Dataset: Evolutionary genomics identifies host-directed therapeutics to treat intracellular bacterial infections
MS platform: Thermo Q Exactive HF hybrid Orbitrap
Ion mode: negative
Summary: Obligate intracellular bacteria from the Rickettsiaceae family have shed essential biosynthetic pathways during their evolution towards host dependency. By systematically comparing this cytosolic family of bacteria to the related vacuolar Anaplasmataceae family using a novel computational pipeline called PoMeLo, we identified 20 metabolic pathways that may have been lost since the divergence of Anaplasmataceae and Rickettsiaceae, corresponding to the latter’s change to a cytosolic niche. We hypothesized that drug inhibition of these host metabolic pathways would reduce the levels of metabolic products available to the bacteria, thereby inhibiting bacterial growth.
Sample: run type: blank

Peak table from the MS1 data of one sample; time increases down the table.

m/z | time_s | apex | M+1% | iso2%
810.4051 | 374 | 8.8e4 | - | -
560.3500 | 374 | 8.7e4 | - | -
824.3096 | 374 | 7.7e4 | - | -
750.5453 | 374 | 9.2e4 | - | -
465.3240 | 374 | 7.5e4 | - | -
359.1540 | 374 | 7.0e4 | - | -
662.5381 | 374 | 8.7e4 | - | -
790.5986 | 375 | 2.7e5 | 52 | -
588.4643 | 376 | 1.4e5 | - | -
806.6223 | 376 | 8.4e4 | - | -
752.3626 | 377 | 1.1e5 | - | -
301.7940 | 377 | 1.1e5 | - | -
606.4835 | 378 | 2.7e5 | - | -
589.4677 | 378 | 6.9e4 | - | -
782.3735 | 378 | 1.1e5 | - | -
581.4353 | 379 | 1.1e5 | - | -
768.3569 | 379 | 7.2e4 | - | -
811.3644 | 379 | 1.3e5 | 58 | -
785.3479 | 379 | 2.2e5 | 35 | -
727.3059 | 379 | 1.6e5 | - | -
801.3429 | 380 | 1.8e5 | 42 | -
465.3248 | 380 | 7.2e4 | - | -
675.5216 | 380 | 7.0e4 | - | -
734.3521 | 380 | 1.5e5 | 36 | -
378.1537 | 380 | 8.1e4 | - | -
316.1042 | 381 | 8.7e4 | - | -
239.1287 | 381 | 1.2e5 | - | -
438.2944 | 381 | 8.3e4 | - | -
295.2278 | 382 | 1.7e5 | - | -
483.3282 | 382 | 1.3e5 | - | -
789.4786 | 382 | 1.2e5 | - | -
331.0003 | 382 | 8.9e4 | - | -
652.5251 | 382 | 1.9e5 | - | -
615.5403 | 382 | 1.6e5 | - | -
421.4055 | 382 | 1.6e5 | - | -
495.4425 | 382 | 1.4e5 | - | -
445.3540 | 382 | 1.0e5 | - | -
369.3010 | 382 | 9.1e4 | - | -
705.5552 | 382 | 2.8e5 | 70 | -
381.3740 | 382 | 2.6e5 | 29 | -
236.1052 | 382 | 2.6e5 | - | -
326.1876 | 382 | 2.5e5 | - | -
742.5417 | 382 | 2.3e5 | - | -
312.1722 | 382 | 2.2e5 | - | -
830.6302 | 382 | 2.0e5 | 55 | -
482.3336 | 382 | 1.6e5 | - | -
816.6144 | 382 | 1.3e5 | - | -
730.5414 | 382 | 1.3e5 | - | -
445.2217 | 382 | 1.3e5 | - | -
344.9792 | 382 | 1.2e5 | - | -
365.2674 | 382 | 1.2e5 | - | -
636.5222 | 382 | 1.1e5 | - | -
1042.5601 | 382 | 1.0e5 | - | -
695.5487 | 382 | 9.1e4 | - | -
328.1687 | 382 | 8.6e4 | - | -
443.3381 | 382 | 8.5e4 | - | -
820.6438 | 382 | 8.1e4 | - | -
481.3309 | 383 | 3.0e5 | - | -
419.3199 | 383 | 2.8e5 | - | -
768.5570 | 383 | 2.7e5 | - | -
441.3953 | 383 | 2.5e5 | 39 | -
466.3028 | 383 | 2.3e5 | - | -
788.5463 | 383 | 2.2e5 | - | -
681.5334 | 383 | 1.9e5 | - | -
353.2003 | 383 | 1.8e5 | - | -
822.6157 | 383 | 1.6e5 | 58 | -
409.2451 | 383 | 1.4e5 | - | -
777.5946 | 383 | 1.4e5 | - | -
676.3929 | 383 | 1.3e5 | - | -
375.1791 | 383 | 1.3e5 | - | -
666.5109 | 383 | 1.3e5 | 64 | -
558.3295 | 383 | 1.2e5 | - | -
587.5084 | 383 | 1.2e5 | - | -
338.1973 | 383 | 1.1e5 | - | -
337.2055 | 383 | 1.0e5 | - | -
407.1875 | 383 | 9.7e4 | - | -
248.9732 | 383 | 9.7e4 | - | -
708.5292 | 383 | 7.9e4 | - | -
473.2422 | 383 | 7.0e4 | - | -
368.2469 | 383 | 2.0e5 | - | -
633.3443 | 383 | 1.6e5 | - | -
451.4524 | 383 | 1.3e5 | - | -
509.3757 | 383 | 1.3e5 | - | -
425.2913 | 383 | 1.2e5 | - | -
545.3806 | 383 | 1.1e5 | - | -
510.3511 | 383 | 1.1e5 | - | -
748.4325 | 383 | 1.1e5 | - | -
405.3042 | 383 | 9.3e4 | - | -
369.2409 | 384 | 3.0e5 | 34 | -
797.2662 | 384 | 2.2e5 | - | -
791.7880 | 384 | 2.1e5 | - | -
527.4475 | 384 | 2.1e5 | - | -
439.2836 | 384 | 1.8e5 | - | -
673.4824 | 384 | 1.6e5 | - | -
463.3775 | 384 | 1.5e5 | - | -
780.5681 | 384 | 1.4e5 | - | -
480.3674 | 384 | 1.2e5 | - | -
704.5565 | 384 | 1.0e5 | - | -
790.4800 | 384 | 9.3e4 | - | -
393.2846 | 384 | 1.8e5 | - | -
559.3963 | 384 | 1.6e5 | - | -
277.1815 | 384 | 1.3e5 | - | -
689.5369 | 384 | 9.2e4 | - | -
397.2259 | 384 | 7.1e4 | - | -
301.7953 | 384 | 2.7e5 | - | -
434.3386 | 384 | 9.7e4 | - | -
622.4335 | 384 | 9.7e4 | - | -
421.2994 | 384 | 8.7e4 | - | -
379.1564 | 384 | 7.7e4 | - | -
239.1286 | 385 | 8.5e4 | - | -
491.3781 | 385 | 1.7e5 | - | -
886.4041 | 385 | 1.6e5 | 59 | -
393.1720 | 385 | 1.2e5 | - | -
333.2801 | 386 | 1.1e5 | - | -
841.4121 | 386 | 7.1e4 | - | -
675.3539 | 387 | 2.9e5 | - | -
788.3450 | 387 | 8.7e4 | - | -
664.5532 | 387 | 8.8e4 | - | -
666.5408 | 387 | 7.7e4 | - | -
375.9853 | 387 | 7.3e4 | - | -
662.5380 | 387 | 1.1e5 | - | -
810.4040 | 387 | 9.7e4 | - | -
724.3442 | 388 | 7.7e4 | - | -
813.3799 | 389 | 2.3e5 | 36 | -
830.3779 | 389 | 1.5e5 | - | -
826.4005 | 389 | 1.2e5 | - | -
678.3258 | 389 | 1.6e5 | 41 | -
848.3503 | 389 | 7.0e4 | - | -
734.3723 | 389 | 2.4e5 | - | -
301.7880 | 389 | 1.4e5 | - | -
606.3775 | 389 | 1.1e5 | - | -
537.4896 | 389 | 8.3e4 | - | -
812.3842 | 389 | 8.1e4 | - | -
850.4107 | 389 | 7.5e4 | - | -
858.3648 | 389 | 1.8e5 | 41 | -
1116.2638 | 389 | 1.5e5 | 106 | 83
731.3729 | 389 | 9.6e4 | - | -
831.3775 | 390 | 7.1e4 | - | -
735.3754 | 390 | 9.1e4 | - | -
545.4585 | 390 | 8.1e4 | 50 | -
223.0281 | 390 | 8.7e4 | - | -
397.2265 | 391 | 7.0e4 | - | -
848.6318 | 391 | 1.1e5 | - | -
467.3053 | 391 | 7.4e4 | - | -
832.6096 | 392 | 2.8e5 | 62 | -
869.4425 | 392 | 2.5e5 | 49 | -
501.4322 | 392 | 1.6e5 | 43 | -
612.5329 | 392 | 8.2e4 | - | -
885.4373 | 393 | 1.4e5 | - | -
928.6285 | 393 | 9.8e4 | - | -
686.5377 | 393 | 7.3e4 | - | -
847.6286 | 393 | 2.5e5 | - | -
914.6133 | 393 | 8.5e4 | - | -
736.3680 | 394 | 1.1e5 | 54 | -
844.3901 | 394 | 9.5e4 | - | -
730.3984 | 394 | 9.4e4 | - | -
691.5507 | 395 | 6.8e4 | - | -
793.3931 | 395 | 1.4e5 | - | -
811.3641 | 396 | 2.1e5 | 44 | -
705.5638 | 396 | 1.3e5 | - | -
393.3742 | 396 | 9.1e4 | - | -
867.4264 | 396 | 2.2e5 | 49 | -
703.5527 | 398 | 1.7e5 | - | -
847.6278 | 398 | 1.6e5 | - | -
559.4378 | 398 | 1.4e5 | - | -
493.3601 | 398 | 1.9e5 | - | -
375.2756 | 398 | 1.8e5 | - | -
366.9935 | 398 | 1.2e5 | - | -
699.4985 | 399 | 2.7e5 | - | -
339.3269 | 399 | 2.3e5 | - | -
726.5470 | 399 | 1.6e5 | - | -
658.3681 | 399 | 1.5e5 | - | -
850.4366 | 399 | 1.5e5 | - | -
344.9793 | 399 | 1.4e5 | - | -
370.2440 | 399 | 1.1e5 | - | -
789.5493 | 399 | 2.9e5 | - | -
858.6242 | 399 | 2.9e5 | - | -
820.6433 | 399 | 2.8e5 | - | -
844.6093 | 399 | 2.5e5 | - | -
387.0263 | 399 | 2.1e5 | - | -
720.3356 | 399 | 1.9e5 | - | -
990.5021 | 399 | 1.8e5 | - | -
692.5409 | 399 | 1.8e5 | - | -
244.0646 | 399 | 1.8e5 | - | -
276.9916 | 399 | 1.8e5 | - | -
509.3757 | 399 | 1.7e5 | - | -
455.0140 | 399 | 1.5e5 | - | -
370.8686 | 399 | 1.4e5 | - | -
447.2190 | 399 | 1.4e5 | - | -
619.4620 | 399 | 1.2e5 | - | -
294.1793 | 399 | 3.1e5 | - | -
701.5126 | 399 | 2.8e5 | - | -
777.5949 | 399 | 2.8e5 | 56 | -
645.5326 | 399 | 2.8e5 | - | -
267.2331 | 399 | 2.7e5 | - | -
236.1051 | 399 | 2.5e5 | - | -
291.0076 | 399 | 2.3e5 | - | -
242.1760 | 399 | 2.2e5 | - | -
1004.5165 | 399 | 2.1e5 | - | -
397.3322 | 399 | 2.0e5 | - | -
741.6801 | 399 | 2.0e5 | - | -
499.4529 | 399 | 1.9e5 | - | -
852.4517 | 399 | 1.9e5 | - | -
581.5271 | 399 | 1.8e5 | - | -
337.2364 | 399 | 1.6e5 | - | -
382.3775 | 399 | 1.6e5 | - | -
369.3013 | 399 | 1.6e5 | - | -
299.2592 | 399 | 1.6e5 | - | -
934.5670 | 399 | 1.6e5 | - | -
292.1920 | 399 | 1.5e5 | - | -
453.3956 | 399 | 1.4e5 | - | -
420.3229 | 399 | 1.4e5 | - | -
310.2025 | 399 | 1.4e5 | - | -
508.3707 | 399 | 1.3e5 | - | -
709.5639 | 400 | 2.4e5 | - | -
405.2680 | 400 | 2.4e5 | - | -
866.4664 | 400 | 2.3e5 | - | -
365.2675 | 400 | 2.3e5 | - | -
397.2264 | 400 | 2.2e5 | - | -
405.3041 | 400 | 2.2e5 | - | -
528.4510 | 400 | 2.2e5 | - | -
637.5050 | 400 | 2.0e5 | - | -
645.4512 | 400 | 1.9e5 | - | -
292.8918 | 400 | 1.9e5 | - | -
353.3426 | 400 | 1.8e5 | - | -
279.1634 | 400 | 1.5e5 | - | -
289.0870 | 400 | 1.5e5 | - | -
612.3954 | 400 | 1.2e5 | - | -
241.2171 | 400 | 2.9e5 | - | -
509.4578 | 400 | 2.7e5 | 54 | -
962.5987 | 400 | 2.3e5 | - | -
674.4859 | 400 | 2.3e5 | - | -
760.5151 | 400 | 2.0e5 | - | -
337.2056 | 400 | 1.9e5 | - | -
516.4061 | 400 | 1.8e5 | - | -
672.4165 | 400 | 1.7e5 | - | -
700.4142 | 400 | 1.7e5 | - | -
611.4899 | 400 | 1.7e5 | - | -
621.4745 | 400 | 1.5e5 | - | -
358.9951 | 401 | 2.9e5 | - | -
368.3615 | 401 | 2.8e5 | - | -
666.3644 | 401 | 2.6e5 | - | -
445.2215 | 401 | 2.4e5 | - | -
613.5242 | 401 | 2.4e5 | - | -
475.4064 | 401 | 2.3e5 | - | -
558.3293 | 401 | 2.1e5 | - | -
425.3639 | 401 | 2.0e5 | - | -
663.6306 | 401 | 1.9e5 | - | -
262.0208 | 401 | 1.8e5 | - | -
445.3540 | 401 | 1.6e5 | - | -
277.1818 | 401 | 1.5e5 | - | -
416.0221 | 401 | 2.4e5 | - | -
481.4271 | 401 | 2.1e5 | - | -
402.0063 | 401 | 1.5e5 | - | -
434.3384 | 401 | 1.4e5 | - | -
332.2701 | 401 | 1.2e5 | - | -
256.0830 | 401 | 1.1e5 | - | -
802.3552 | 402 | 1.7e5 | - | -
507.3777 | 402 | 1.7e5 | - | -
226.0902 | 402 | 9.0e4 | - | -
560.3497 | 403 | 9.2e4 | - | -
375.1792 | 403 | 7.3e4 | - | -
841.4107 | 404 | 1.1e5 | - | -
780.3943 | 404 | 7.6e4 | - | -
850.4103 | 404 | 1.5e5 | - | -
926.3621 | 404 | 7.4e4 | - | -
664.5534 | 405 | 7.3e4 | - | -
301.7871 | 406 | 1.1e5 | - | -
742.6220 | 406 | 1.0e5 | - | -
839.3953 | 406 | 7.4e4 | - | -
702.3823 | 407 | 1.0e5 | - | -
830.3336 | 407 | 1.5e5 | - | -
810.4048 | 407 | 2.1e5 | 30 | -
811.3639 | 407 | 2.0e5 | 43 | -
796.3892 | 407 | 1.3e5 | 57 | -
834.4161 | 407 | 8.4e4 | - | -
640.5251 | 408 | 8.3e4 | - | -
748.3670 | 408 | 2.4e5 | - | -
515.4471 | 408 | 1.3e5 | - | -
421.2994 | 409 | 7.6e4 | - | -
410.1619 | 409 | 7.5e4 | - | -
852.3254 | 409 | 1.4e5 | 58 | -
749.3718 | 409 | 7.2e4 | - | -
777.3195 | 409 | 1.5e5 | - | -
638.5092 | 409 | 9.0e4 | - | -
806.3348 | 410 | 2.2e5 | 46 | -
251.2016 | 410 | 9.1e4 | - | -
256.0832 | 410 | 7.5e4 | - | -
398.2912 | 410 | 1.0e5 | - | -
393.1719 | 410 | 1.0e5 | - | -
633.6201 | 411 | 1.5e5 | 65 | -
692.6665 | 411 | 8.5e4 | - | -
762.3831 | 411 | 1.1e5 | - | -
536.3968 | 411 | 7.5e4 | - | -
271.2280 | 411 | 8.8e4 | - | -
483.3283 | 412 | 7.9e4 | - | -
299.2590 | 413 | 8.8e4 | - | -
806.6291 | 413 | 7.4e4 | - | -
557.4542 | 413 | 1.9e5 | - | -
482.3338 | 413 | 7.0e4 | - | -
638.5097 | 413 | 6.8e4 | - | -
841.4112 | 413 | 2.2e5 | 48 | -
822.3800 | 413 | 1.5e5 | 41 | -
854.4310 | 413 | 1.5e5 | - | -
443.3380 | 413 | 9.8e4 | - | -
331.0001 | 413 | 9.7e4 | - | -
627.5825 | 413 | 8.2e4 | - | -
438.2944 | 413 | 8.2e4 | - | -
919.3075 | 414 | 2.6e5 | - | -
798.3684 | 414 | 2.1e5 | - | -
894.2596 | 414 | 1.7e5 | - | -
904.2884 | 414 | 1.4e5 | - | -
662.5382 | 414 | 1.3e5 | - | -
752.5614 | 414 | 1.1e5 | - | -
824.6171 | 414 | 7.5e4 | - | -
467.3049 | 414 | 7.3e4 | - | -
559.3478 | 414 | 2.3e5 | - | -
632.5501 | 414 | 1.4e5 | - | -
700.4145 | 414 | 1.3e5 | - | -
840.4145 | 414 | 1.3e5 | - | -
748.3881 | 414 | 1.2e5 | - | -
852.3394 | 414 | 1.0e5 | - | -
624.5184 | 414 | 9.7e4 | - | -
575.4689 | 414 | 9.4e4 | - | -
878.4410 | 414 | 7.9e4 | - | -
404.3102 | 414 | 7.6e4 | - | -
373.2596 | 414 | 7.3e4 | - | -
307.0778 | 414 | 7.2e4 | - | -
510.3502 | 414 | 7.1e4 | - | -
649.5402 | 415 | 2.2e5 | 48 | -
784.3522 | 415 | 2.0e5 | 47 | -
592.4596 | 415 | 1.8e5 | 36 | -
554.4800 | 415 | 9.8e4 | - | -
709.5310 | 415 | 7.4e4 | - | -
649.5086 | 415 | 7.1e4 | - | -
563.5526 | 415 | 2.7e5 | 35 | -
705.5579 | 415 | 1.5e5 | - | -
652.5639 | 415 | 1.3e5 | - | -
780.3942 | 415 | 1.1e5 | - | -
267.1967 | 415 | 9.1e4 | - | -
473.2432 | 415 | 8.5e4 | - | -
397.2267 | 415 | 8.3e4 | - | -
723.5763 | 415 | 7.8e4 | - | -
622.5201 | 416 | 2.2e5 | 51 | -
388.2790 | 416 | 9.8e4 | - | -
799.3712 | 416 | 9.1e4 | - | -
748.4314 | 416 | 7.9e4 | - | -
507.3765 | 416 | 1.4e5 | - | -
402.2945 | 416 | 1.2e5 | - | -
781.3521 | 416 | 8.8e4 | - | -
516.4064 | 416 | 8.1e4 | - | -
536.3956 | 416 | 7.1e4 | - | -
565.4402 | 416 | 2.8e5 | 39 | 41
301.7945 | 416 | 2.1e5 | - | -
234.9756 | 416 | 7.7e4 | - | -
301.7866 | 417 | 1.9e5 | - | -
328.2365 | 417 | 8.8e4 | - | -
338.1975 | 417 | 9.0e4 | - | -
440.3101 | 417 | 8.2e4 | - | -
706.5692 | 417 | 6.8e4 | - | -
572.4699 | 418 | 8.7e4 | - | -
400.3069 | 418 | 7.8e4 | - | -
666.5409 | 418 | 7.3e4 | - | -
839.3950 | 418 | 1.3e5 | - | -
299.2592 | 418 | 7.6e4 | - | -
664.5536 | 419 | 7.8e4 | - | -
701.4159 | 419 | 6.8e4 | - | -
223.0279 | 419 | 1.1e5 | - | -
810.4044 | 419 | 7.6e4 | - | -
1194.2811 | 419 | 7.3e4 | - | -
239.0596 | 420 | 7.5e4 | - | -
623.4902 | 420 | 7.8e4 | - | -
813.3798 | 420 | 2.1e5 | 36 | -
829.3749 | 420 | 1.5e5 | 58 | -
762.3835 | 420 | 1.2e5 | - | -
796.3894 | 420 | 7.8e4 | - | -
1190.2821 | 421 | 1.4e5 | 111 | 93
755.3371 | 421 | 3.0e5 | 36 | -
301.7912 | 422 | 1.0e5 | - | -
729.5660 | 422 | 6.9e4 | - | -
704.5570 | 422 | 7.9e4 | - | -
728.5617 | 423 | 7.9e4 | - | -
764.3992 | 424 | 2.0e5 | 33 | -
872.6965 | 425 | 1.4e5 | - | -
857.6774 | 427 | 1.3e5 | - | -
465.3249 | 427 | 1.1e5 | - | -
747.4312 | 427 | 1.4e5 | - | -
493.3578 | 427 | 1.0e5 | - | -
871.6930 | 427 | 2.5e5 | - | -
325.0165 | 428 | 1.9e5 | - | -
298.1300 | 428 | 2.8e5 | - | -
301.7869 | 428 | 2.6e5 | - | -
633.3443 | 428 | 2.6e5 | - | -
368.2469 | 428 | 2.1e5 | - | -
610.5607 | 429 | 2.8e5 | - | -
586.3281 | 429 | 2.8e5 | - | -
700.4149 | 429 | 2.6e5 | 66 | -
355.1875 | 429 | 2.5e5 | - | -
897.4740 | 429 | 2.5e5 | - | -
449.4365 | 429 | 2.1e5 | - | -
